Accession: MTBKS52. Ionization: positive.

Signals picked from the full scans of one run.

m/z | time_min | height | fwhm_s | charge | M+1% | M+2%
110.019 | 15.91 | 1.4e1 | 6 | - | - | -
638.653 | 15.91 | 7.4e1 | 11 | - | - | -
563.528 | 15.91 | 5.7e1 | 7 | - | - | -
589.545 | 15.91 | 5.2e1 | 16 | - | - | -
569.579 | 15.91 | 4.9e1 | 9 | - | - | -
637.643 | 15.91 | 4.5e1 | 6 | - | - | -
141.985 | 15.91 | 4.2e1 | 4 | - | - | -
570.582 | 15.91 | 4.1e1 | 7 | - | - | -
615.562 | 15.91 | 3.7e1 | 10 | - | - | -
492.448 | 15.91 | 3.2e1 | 5 | - | - | -
647.619 | 15.91 | 3.2e1 | 4 | - | - | -
504.451 | 15.91 | 2.9e1 | 5 | - | - | -
100.012 | 15.91 | 2.6e1 | 8 | - | - | -
655.590 | 15.91 | 2.2e1 | 5 | - | - | -
607.595 | 15.92 | 6.1e1 | 6 | - | - | -
605.582 | 15.92 | 6.0e1 | 21 | - | - | -
633.599 | 15.92 | 5.0e1 | 5 | - | - | -
706.702 | 15.92 | 3.9e1 | 3 | - | - | -
716.687 | 15.92 | 3.8e1 | 6 | - | - | -
471.323 | 15.92 | 2.1e1 | 5 | - | - | -
165.983 | 15.92 | 1.4e1 | 3 | - | - | -
577.547 | 15.93 | 6.0e1 | 6 | - | - | -
672.623 | 15.93 | 4.5e1 | 6 | - | - | -
611.619 | 15.93 | 3.9e1 | 4 | - | - | -
689.670 | 15.93 | 3.2e1 | 9 | - | - | -
115.967 | 15.93 | 2.2e1 | 9 | - | - | -
543.556 | 15.93 | 2.1e1 | 5 | - | - | -
136.024 | 15.93 | 1.8e1 | 8 | - | - | -
566.868 | 15.93 | 1.8e1 | 7 | - | - | -
186.154 | 15.93 | 1.4e1 | 5 | - | - | -
105.955 | 15.93 | 1.2e1 | 5 | - | - | -
551.538 | 15.94 | 6.2e1 | 5 | - | - | -
338.343 | 15.94 | 6.1e1 | 3 | - | - | -
623.630 | 15.94 | 5.4e1 | 14 | - | - | -
523.493 | 15.94 | 4.4e1 | 5 | - | - | -
597.594 | 15.94 | 4.4e1 | 4 | - | - | -
494.461 | 15.94 | 3.9e1 | 5 | - | - | -
514.533 | 15.94 | 3.1e1 | 7 | - | - | -
559.506 | 15.94 | 3.0e1 | 3 | - | - | -
626.539 | 15.94 | 2.8e1 | 5 | - | - | -
456.453 | 15.94 | 2.7e1 | 11 | - | - | -
729.709 | 15.94 | 1.5e1 | 6 | - | - | -
458.481 | 15.94 | 1.4e1 | 5 | - | - | -
612.556 | 15.95 | 3.8e1 | 4 | - | - | -
535.494 | 15.95 | 3.8e1 | 20 | - | - | -
384.337 | 15.95 | 3.3e1 | 3 | - | - | -
341.272 | 15.95 | 1.2e1 | 5 | - | - | -
652.652 | 15.96 | 5.7e1 | 5 | - | - | -
441.318 | 15.96 | 5.3e1 | 10 | - | - | -
692.704 | 15.96 | 4.7e1 | 12 | - | - | -
572.514 | 15.96 | 4.6e1 | 5 | - | - | -
492.456 | 15.96 | 3.7e1 | 9 | - | - | -
223.990 | 15.96 | 3.2e1 | 5 | - | - | -
478.442 | 15.96 | 2.3e1 | 5 | - | - | -
505.248 | 15.96 | 1.4e1 | 8 | - | - | -
674.654 | 15.97 | 6.6e1 | 24 | - | - | -
575.522 | 15.97 | 4.8e1 | 7 | - | - | -
645.616 | 15.97 | 4.0e1 | 4 | - | - | -
483.469 | 15.97 | 1.6e1 | 4 | - | - | -
603.565 | 15.97 | 6.2e1 | 9 | - | - | -
656.599 | 15.97 | 4.4e1 | 3 | - | - | -
517.436 | 15.97 | 1.3e1 | 3 | - | - | -
567.558 | 15.98 | 7.2e1 | 5 | - | - | -
631.588 | 15.98 | 5.3e1 | 8 | - | - | -
651.659 | 15.98 | 5.0e1 | 4 | - | - | -
597.617 | 15.98 | 3.9e1 | 5 | - | - | -
484.492 | 15.98 | 3.9e1 | 5 | - | - | -
339.292 | 15.98 | 2.8e1 | 5 | - | - | -
679.696 | 15.98 | 2.6e1 | 6 | - | - | -
466.448 | 15.98 | 2.0e1 | 3 | - | - | -
600.550 | 15.99 | 6.3e1 | 17 | - | - | -
506.470 | 15.99 | 4.5e1 | 18 | - | - | -
682.618 | 15.99 | 2.4e1 | 5 | - | - | -
129.989 | 15.99 | 2.2e1 | 12 | - | - | -
669.615 | 15.99 | 2.1e1 | 5 | - | - | -
110.016 | 15.99 | 1.4e1 | 13 | - | - | -
676.666 | 16.00 | 6.9e1 | 40 | - | - | -
338.343 | 16.00 | 5.8e1 | 9 | - | - | -
658.617 | 16.00 | 5.6e1 | 7 | - | - | -
146.984 | 16.00 | 4.0e1 | 6 | - | - | -
544.480 | 16.00 | 3.3e1 | 10 | - | - | -
673.634 | 16.00 | 3.0e1 | 7 | - | - | -
720.704 | 16.00 | 2.8e1 | 4 | - | - | -
223.987 | 16.00 | 2.7e1 | 9 | - | - | -
486.497 | 16.00 | 2.3e1 | 6 | - | - | -
142.988 | 16.00 | 1.9e1 | 5 | - | - | -
469.925 | 16.00 | 1.7e1 | 4 | - | - | -
728.717 | 16.01 | 3.6e1 | 5 | - | - | -
527.532 | 16.01 | 3.3e1 | 5 | - | - | -
712.662 | 16.01 | 2.5e1 | 4 | - | - | -
427.298 | 16.01 | 2.0e1 | 4 | - | - | -
598.569 | 16.02 | 6.2e1 | 5 | - | - | -
642.592 | 16.02 | 5.4e1 | 11 | - | - | -
558.508 | 16.02 | 4.7e1 | 5 | - | - | -
504.443 | 16.02 | 2.9e1 | 5 | - | - | -
607.601 | 16.02 | 6.7e1 | 4 | - | - | -
614.558 | 16.02 | 6.4e1 | 14 | - | - | -
512.518 | 16.02 | 6.2e1 | 13 | - | - | -
413.280 | 16.02 | 3.5e1 | 3 | - | - | -
468.447 | 16.02 | 3.0e1 | 6 | - | - | -
497.493 | 16.02 | 2.4e1 | 6 | - | - | -
476.416 | 16.02 | 1.8e1 | 8 | - | - | -
457.330 | 16.02 | 1.7e1 | 8 | - | - | -
498.495 | 16.03 | 6.2e1 | 11 | - | - | -
397.290 | 16.03 | 5.9e1 | 7 | - | - | -
609.609 | 16.03 | 5.3e1 | 9 | - | - | -
539.526 | 16.03 | 5.1e1 | 6 | - | - | -
482.467 | 16.03 | 4.6e1 | 4 | - | - | -
497.479 | 16.03 | 3.0e1 | 5 | - | - | -
587.534 | 16.03 | 2.9e1 | 9 | - | - | -
744.726 | 16.03 | 2.7e1 | 4 | - | - | -
243.886 | 16.03 | 2.2e1 | 5 | - | - | -
634.879 | 16.03 | 1.5e1 | 6 | - | - | -
581.583 | 16.04 | 6.9e1 | 6 | - | - | -
563.534 | 16.04 | 5.5e1 | 9 | - | - | -
570.586 | 16.04 | 4.8e1 | 8 | - | - | -
293.285 | 16.04 | 4.2e1 | 4 | - | - | -
332.289 | 16.04 | 2.4e1 | 4 | - | - | -
369.298 | 16.04 | 1.9e1 | 5 | - | - | -
619.600 | 16.05 | 5.3e1 | 3 | - | - | -
686.649 | 16.05 | 4.5e1 | 6 | - | - | -
661.631 | 16.05 | 4.3e1 | 4 | - | - | -
584.608 | 16.05 | 3.7e1 | 8 | - | - | -
222.145 | 16.05 | 3.5e1 | 2 | - | - | -
559.501 | 16.05 | 3.4e1 | 4 | - | - | -
100.009 | 16.05 | 1.8e1 | 3 | - | - | -
761.762 | 16.05 | 1.2e1 | 5 | - | - | -
539.536 | 16.06 | 5.3e1 | 10 | - | - | -
663.647 | 16.06 | 3.9e1 | 4 | - | - | -
728.686 | 16.06 | 2.6e1 | 3 | - | - | -
487.371 | 16.06 | 2.4e1 | 5 | - | - | -
516.437 | 16.06 | 2.1e1 | 4 | - | - | -
638.641 | 16.07 | 7.1e1 | 4 | - | - | -
496.490 | 16.07 | 6.5e1 | 7 | - | - | -
480.454 | 16.07 | 3.1e1 | 11 | - | - | -
742.710 | 16.07 | 2.3e1 | 5 | - | - | -
452.423 | 16.07 | 1.6e1 | 4 | - | - | -
707.724 | 16.07 | 1.6e1 | 5 | - | - | -
569.570 | 16.08 | 4.9e1 | 6 | - | - | -
665.665 | 16.08 | 4.3e1 | 10 | - | - | -
696.652 | 16.08 | 3.1e1 | 3 | - | - | -
683.627 | 16.08 | 1.8e1 | 4 | - | - | -
628.577 | 16.08 | 5.8e1 | 21 | - | - | -
537.520 | 16.08 | 5.1e1 | 6 | - | - | -
702.686 | 16.08 | 4.9e1 | 11 | - | - | -
690.688 | 16.08 | 4.8e1 | 9 | - | - | -
484.478 | 16.08 | 4.1e1 | 3 | - | - | -
541.552 | 16.08 | 4.1e1 | 11 | - | - | -
615.555 | 16.08 | 4.0e1 | 7 | - | - | -
708.706 | 16.08 | 3.2e1 | 3 | - | - | -
518.463 | 16.08 | 3.1e1 | 3 | - | - | -
689.671 | 16.08 | 3.1e1 | 6 | - | - | -
499.511 | 16.08 | 2.4e1 | 5 | - | - | -
440.425 | 16.08 | 1.3e1 | 5 | - | - | -
534.502 | 16.09 | 6.7e1 | 5 | - | - | -
595.595 | 16.09 | 6.5e1 | 17 | - | - | -
678.683 | 16.09 | 6.5e1 | 34 | - | - | -
546.494 | 16.09 | 6.3e1 | 26 | - | - | -
494.465 | 16.09 | 5.2e1 | 11 | - | - | -
703.677 | 16.09 | 2.5e1 | 3 | - | - | -
493.449 | 16.09 | 2.1e1 | 5 | - | - | -
628.569 | 16.10 | 5.8e1 | 8 | - | - | -
577.547 | 16.10 | 5.8e1 | 10 | - | - | -
621.602 | 16.10 | 5.7e1 | 6 | - | - | -
546.505 | 16.10 | 5.1e1 | 6 | - | - | -
637.642 | 16.10 | 4.7e1 | 9 | - | - | -
666.682 | 16.10 | 4.6e1 | 5 | - | - | -
514.521 | 16.10 | 3.0e1 | 9 | - | - | -
362.923 | 16.10 | 2.3e1 | 6 | - | - | -
637.629 | 16.11 | 5.5e1 | 5 | - | - | -
589.537 | 16.11 | 5.0e1 | 14 | - | - | -
635.622 | 16.11 | 4.8e1 | 12 | - | - | -
704.698 | 16.11 | 4.3e1 | 3 | - | - | -
601.541 | 16.11 | 4.3e1 | 11 | - | - | -
525.520 | 16.11 | 4.3e1 | 8 | - | - | -
717.708 | 16.11 | 2.6e1 | 3 | - | - | -
383.291 | 16.11 | 2.4e1 | 5 | - | - | -
543.561 | 16.11 | 2.1e1 | 5 | - | - | -
664.659 | 16.12 | 7.1e1 | 4 | - | - | -
532.475 | 16.12 | 4.7e1 | 7 | - | - | -
617.578 | 16.12 | 4.5e1 | 11 | - | - | -
547.501 | 16.12 | 3.5e1 | 9 | - | - | -
629.593 | 16.12 | 3.2e1 | 5 | - | - | -
758.729 | 16.12 | 2.6e1 | 5 | - | - | -
726.689 | 16.12 | 2.6e1 | 5 | - | - | -
625.524 | 16.12 | 2.0e1 | 5 | - | - | -
284.295 | 16.12 | 1.7e1 | 4 | - | - | -
105.956 | 16.12 | 1.5e1 | 7 | - | - | -
574.525 | 16.13 | 7.0e1 | 6 | - | - | -
553.548 | 16.13 | 6.5e1 | 22 | - | - | -
688.668 | 16.13 | 5.8e1 | 10 | - | - | -
656.608 | 16.13 | 5.5e1 | 20 | - | - | -
556.573 | 16.13 | 5.4e1 | 12 | - | - | -
140.993 | 16.13 | 4.1e1 | 9 | - | - | -
691.688 | 16.13 | 3.1e1 | 5 | - | - | -
468.453 | 16.13 | 3.1e1 | 4 | - | - | -
685.641 | 16.13 | 2.4e1 | 4 | - | - | -
313.243 | 16.13 | 1.9e1 | 4 | - | - | -
498.900 | 16.13 | 1.9e1 | 4 | - | - | -
393.294 | 16.13 | 1.5e1 | 5 | - | - | -
643.591 | 16.13 | 4.0e1 | 6 | - | - | -
661.648 | 16.13 | 3.9e1 | 7 | - | - | -
682.632 | 16.13 | 3.2e1 | 4 | - | - | -
681.684 | 16.13 | 3.0e1 | 5 | - | - | -
519.469 | 16.13 | 2.4e1 | 5 | - | - | -
508.483 | 16.14 | 6.0e1 | 20 | - | - | -
603.557 | 16.14 | 5.8e1 | 7 | - | - | -
647.628 | 16.14 | 5.1e1 | 23 | - | - | -
611.625 | 16.14 | 4.0e1 | 18 | - | - | -
500.524 | 16.14 | 2.8e1 | 4 | - | - | -
627.553 | 16.14 | 2.6e1 | 8 | - | - | -
644.609 | 16.15 | 5.7e1 | 5 | - | - | -
649.644 | 16.15 | 4.7e1 | 20 | - | - | -
498.497 | 16.15 | 4.2e1 | 4 | - | - | -
492.454 | 16.15 | 3.6e1 | 7 | - | - | -
659.624 | 16.15 | 3.5e1 | 7 | - | - | -
716.697 | 16.15 | 3.4e1 | 12 | - | - | -
186.978 | 16.15 | 2.5e1 | 6 | - | - | -
693.685 | 16.15 | 2.4e1 | 4 | - | - | -
113.017 | 16.15 | 2.3e1 | 5 | - | - | -
112.520 | 16.15 | 1.9e1 | 5 | - | - | -
481.449 | 16.15 | 1.7e1 | 11 | - | - | -
567.558 | 16.16 | 6.8e1 | 10 | - | - | -
579.570 | 16.16 | 6.7e1 | 7 | - | - | -
537.509 | 16.16 | 5.7e1 | 9 | - | - | -
692.694 | 16.16 | 5.1e1 | 4 | - | - | -
575.527 | 16.16 | 4.0e1 | 4 | - | - | -
484.488 | 16.16 | 3.5e1 | 4 | - | - | -
654.592 | 16.16 | 3.4e1 | 4 | - | - | -
696.628 | 16.16 | 3.3e1 | 5 | - | - | -
443.333 | 16.16 | 2.2e1 | 5 | - | - | -
136.021 | 16.16 | 1.6e1 | 3 | - | - | -
444.458 | 16.16 | 1.4e1 | 5 | - | - | -
401.928 | 16.16 | 1.4e1 | 4 | - | - | -
674.659 | 16.17 | 5.9e1 | 12 | - | - | -
686.654 | 16.17 | 5.4e1 | 15 | - | - | -
614.565 | 16.17 | 5.3e1 | 4 | - | - | -
494.474 | 16.17 | 3.8e1 | 3 | - | - | -
362.927 | 16.17 | 3.5e1 | 5 | - | - | -
102.093 | 16.17 | 2.2e1 | 4 | - | - | -
738.687 | 16.17 | 1.6e1 | 3 | - | - | -
605.578 | 16.18 | 6.8e1 | 7 | - | - | -
551.528 | 16.18 | 6.4e1 | 15 | - | - | -
338.338 | 16.18 | 5.4e1 | 11 | - | - | -
661.628 | 16.18 | 3.7e1 | 5 | - | - | -
573.516 | 16.18 | 3.7e1 | 5 | - | - | -
525.527 | 16.18 | 3.5e1 | 7 | - | - | -
511.511 | 16.18 | 3.5e1 | 8 | - | - | -
684.636 | 16.18 | 3.4e1 | 3 | - | - | -
182.963 | 16.18 | 3.3e1 | 3 | - | - | -
533.486 | 16.18 | 2.9e1 | 17 | - | - | -
498.885 | 16.18 | 2.3e1 | 4 | - | - | -
687.649 | 16.18 | 2.3e1 | 6 | - | - | -
339.348 | 16.18 | 2.2e1 | 5 | - | - | -
468.441 | 16.18 | 2.2e1 | 4 | - | - | -
499.492 | 16.18 | 1.9e1 | 4 | - | - | -
100.010 | 16.18 | 1.5e1 | 5 | - | - | -
700.670 | 16.19 | 4.5e1 | 21 | - | - | -
561.515 | 16.19 | 3.4e1 | 4 | - | - | -
486.495 | 16.19 | 2.8e1 | 8 | - | - | -
718.714 | 16.19 | 2.6e1 | 3 | - | - | -
557.578 | 16.19 | 2.3e1 | 5 | - | - | -
635.617 | 16.19 | 6.2e1 | 13 | - | - | -
649.631 | 16.19 | 4.5e1 | 8 | - | - | -
413.272 | 16.19 | 3.9e1 | 6 | - | - | -
141.960 | 16.19 | 2.9e1 | 3 | - | - | -
738.687 | 16.19 | 1.6e1 | 3 | - | - | -
681.695 | 16.20 | 2.9e1 | 8 | - | - | -
612.525 | 16.20 | 2.8e1 | 3 | - | - | -
599.530 | 16.20 | 2.1e1 | 5 | - | - | -
186.143 | 16.20 | 1.9e1 | 5 | - | - | -
674.649 | 16.21 | 6.6e1 | 24 | - | - | -
565.544 | 16.21 | 5.7e1 | 3 | - | - | -
563.530 | 16.21 | 5.1e1 | 6 | - | - | -
587.531 | 16.21 | 3.7e1 | 9 | - | - | -
559.500 | 16.21 | 3.1e1 | 10 | - | - | -
495.476 | 16.21 | 2.4e1 | 5 | - | - | -
171.150 | 16.21 | 1.3e1 | 7 | - | - | -
664.658 | 16.22 | 6.9e1 | 4 | - | - | -
621.610 | 16.22 | 6.4e1 | 21 | - | - | -
672.636 | 16.22 | 6.0e1 | 6 | - | - | -
535.492 | 16.22 | 3.7e1 | 5 | - | - | -
511.500 | 16.22 | 2.9e1 | 7 | - | - | -
449.367 | 16.22 | 1.8e1 | 7 | - | - | -
579.557 | 16.23 | 7.1e1 | 13 | - | - | -
520.478 | 16.23 | 5.7e1 | 6 | - | - | -
605.587 | 16.23 | 5.5e1 | 5 | - | - | -
704.698 | 16.23 | 4.2e1 | 13 | - | - | -
668.617 | 16.23 | 3.3e1 | 8 | - | - | -
140.994 | 16.23 | 3.1e1 | 13 | - | - | -
685.639 | 16.23 | 2.3e1 | 5 | - | - | -
313.242 | 16.23 | 2.0e1 | 3 | - | - | -
592.807 | 16.23 | 1.4e1 | 5 | - | - | -
480.454 | 16.24 | 3.9e1 | 4 | - | - | -
527.535 | 16.24 | 2.7e1 | 7 | - | - | -
470.463 | 16.24 | 2.6e1 | 16 | - | - | -
611.521 | 16.24 | 2.3e1 | 5 | - | - | -
115.089 | 16.24 | 2.0e1 | 3 | - | - | -
572.511 | 16.24 | 5.3e1 | 14 | - | - | -
700.659 | 16.24 | 3.9e1 | 6 | 1 | 64 | -
504.455 | 16.24 | 3.0e1 | 5 | - | - | -
671.623 | 16.24 | 2.8e1 | 12 | - | - | -
523.497 | 16.24 | 2.7e1 | 4 | - | - | -
720.699 | 16.24 | 2.7e1 | 4 | - | - | -
728.704 | 16.24 | 2.7e1 | 5 | - | - | -
613.527 | 16.24 | 2.2e1 | 7 | - | - | -
723.756 | 16.24 | 1.5e1 | 6 | - | - | -
532.479 | 16.25 | 3.8e1 | 4 | - | - | -
482.460 | 16.25 | 3.2e1 | 5 | - | - | -
698.651 | 16.25 | 3.0e1 | 4 | - | - | -
699.673 | 16.25 | 2.1e1 | 5 | - | - | -
740.722 | 16.25 | 1.9e1 | 3 | - | - | -
357.255 | 16.25 | 1.4e1 | 4 | - | - | -
526.526 | 16.26 | 7.4e1 | 15 | - | - | -
577.542 | 16.26 | 5.8e1 | 9 | - | - | -
666.681 | 16.26 | 5.4e1 | 3 | - | - | -
498.499 | 16.26 | 4.9e1 | 9 | - | - | -
661.641 | 16.26 | 3.5e1 | 7 | - | - | -
726.691 | 16.26 | 2.6e1 | 7 | - | - | -
574.531 | 16.27 | 6.6e1 | 24 | - | - | -
338.344 | 16.27 | 4.1e1 | 4 | - | - | -
663.667 | 16.27 | 3.8e1 | 4 | - | - | -
645.612 | 16.27 | 3.7e1 | 14 | - | - | -
510.506 | 16.28 | 7.0e1 | 11 | - | - | -
718.704 | 16.28 | 3.2e1 | 4 | - | - | -
716.693 | 16.28 | 3.2e1 | 10 | - | - | -
509.490 | 16.28 | 3.2e1 | 5 | - | - | -
730.706 | 16.28 | 2.9e1 | 8 | 1 | 59 | -
725.680 | 16.28 | 1.3e1 | 4 | - | - | -
512.511 | 16.29 | 6.2e1 | 22 | - | - | -
561.515 | 16.29 | 4.1e1 | 4 | - | - | -
336.328 | 16.29 | 3.7e1 | 4 | - | - | -
685.658 | 16.29 | 2.0e1 | 4 | - | - | -
469.924 | 16.29 | 1.9e1 | 4 | - | - | -
456.459 | 16.29 | 1.8e1 | 6 | - | - | -
581.580 | 16.30 | 6.7e1 | 20 | - | - | -
510.495 | 16.30 | 6.3e1 | 7 | - | - | -
525.520 | 16.30 | 3.7e1 | 2 | - | - | -
700.669 | 16.30 | 3.4e1 | 7 | - | - | -
103.957 | 16.30 | 3.3e1 | 24 | - | - | -
521.479 | 16.30 | 2.8e1 | 17 | - | - | -
111.521 | 16.30 | 2.7e1 | 6 | - | - | -
497.491 | 16.30 | 2.6e1 | 9 | - | - | -
145.959 | 16.30 | 2.5e1 | 12 | - | - | -
485.497 | 16.30 | 1.5e1 | 5 | - | - | -
112.518 | 16.30 | 1.3e1 | 6 | - | - | -
615.554 | 16.30 | 4.0e1 | 9 | - | - | -
643.603 | 16.30 | 3.3e1 | 7 | - | - | -
627.554 | 16.30 | 3.1e1 | 8 | - | - | -
573.505 | 16.30 | 3.0e1 | 6 | - | - | -
702.855 | 16.30 | 2.0e1 | 9 | - | - | -
699.643 | 16.30 | 1.6e1 | 3 | - | - | -
170.095 | 16.30 | 1.4e1 | 3 | - | - | -
430.912 | 16.31 | 5.3e1 | 21 | - | - | -
512.520 | 16.32 | 6.6e1 | 6 | - | - | -
129.989 | 16.32 | 2.5e1 | 10 | - | - | -
511.509 | 16.32 | 2.3e1 | 4 | - | - | -
746.753 | 16.32 | 2.1e1 | 6 | - | - | -
355.273 | 16.32 | 2.1e1 | 6 | - | - | -
136.018 | 16.32 | 1.9e1 | 5 | - | - | -
555.445 | 16.32 | 1.6e1 | 4 | - | - | -
567.566 | 16.33 | 6.8e1 | 9 | - | - | -
619.581 | 16.33 | 6.1e1 | 6 | - | - | -
146.984 | 16.33 | 4.4e1 | 7 | - | - | -
702.690 | 16.33 | 4.1e1 | 8 | - | - | -
663.644 | 16.33 | 3.5e1 | 6 | - | - | -
600.547 | 16.34 | 5.4e1 | 5 | - | - | -
665.669 | 16.34 | 4.6e1 | 4 | - | - | -
589.540 | 16.34 | 4.4e1 | 12 | - | - | -
362.925 | 16.34 | 3.9e1 | 5 | - | - | -
490.432 | 16.34 | 2.4e1 | 8 | - | - | -
669.605 | 16.34 | 2.0e1 | 5 | - | - | -
655.595 | 16.34 | 2.0e1 | 7 | - | - | -
585.596 | 16.34 | 1.8e1 | 4 | - | - | -
623.621 | 16.35 | 6.0e1 | 13 | - | - | -
563.529 | 16.35 | 5.1e1 | 11 | - | - | -
696.656 | 16.35 | 3.8e1 | 6 | - | - | -
601.541 | 16.35 | 3.8e1 | 20 | - | - | -
598.516 | 16.35 | 3.5e1 | 4 | - | - | -
494.469 | 16.35 | 3.5e1 | 6 | - | - | -
679.701 | 16.35 | 3.3e1 | 5 | - | - | -
659.614 | 16.35 | 3.1e1 | 8 | - | - | -
533.469 | 16.35 | 2.6e1 | 5 | - | - | -
341.273 | 16.35 | 2.4e1 | 6 | - | - | -
474.316 | 16.35 | 2.1e1 | 5 | - | - | -
142.992 | 16.35 | 2.0e1 | 4 | - | - | -
802.784 | 16.35 | 1.7e1 | 5 | - | - | -
539.532 | 16.35 | 4.8e1 | 17 | - | - | -
393.296 | 16.35 | 1.8e1 | 10 | - | - | -
553.552 | 16.36 | 5.0e1 | 7 | - | - | -
518.472 | 16.36 | 3.2e1 | 4 | - | - | -
129.986 | 16.36 | 3.1e1 | 7 | - | - | -
663.443 | 16.36 | 1.7e1 | 5 | - | - | -
705.703 | 16.36 | 1.7e1 | 4 | - | - | -
702.869 | 16.36 | 1.7e1 | 4 | - | - | -
653.692 | 16.37 | 2.8e1 | 4 | - | - | -
534.499 | 16.38 | 7.2e1 | 27 | - | - | -
676.679 | 16.38 | 6.3e1 | 5 | - | - | -
605.574 | 16.38 | 5.9e1 | 10 | - | - | -
441.341 | 16.38 | 5.0e1 | 5 | - | - | -
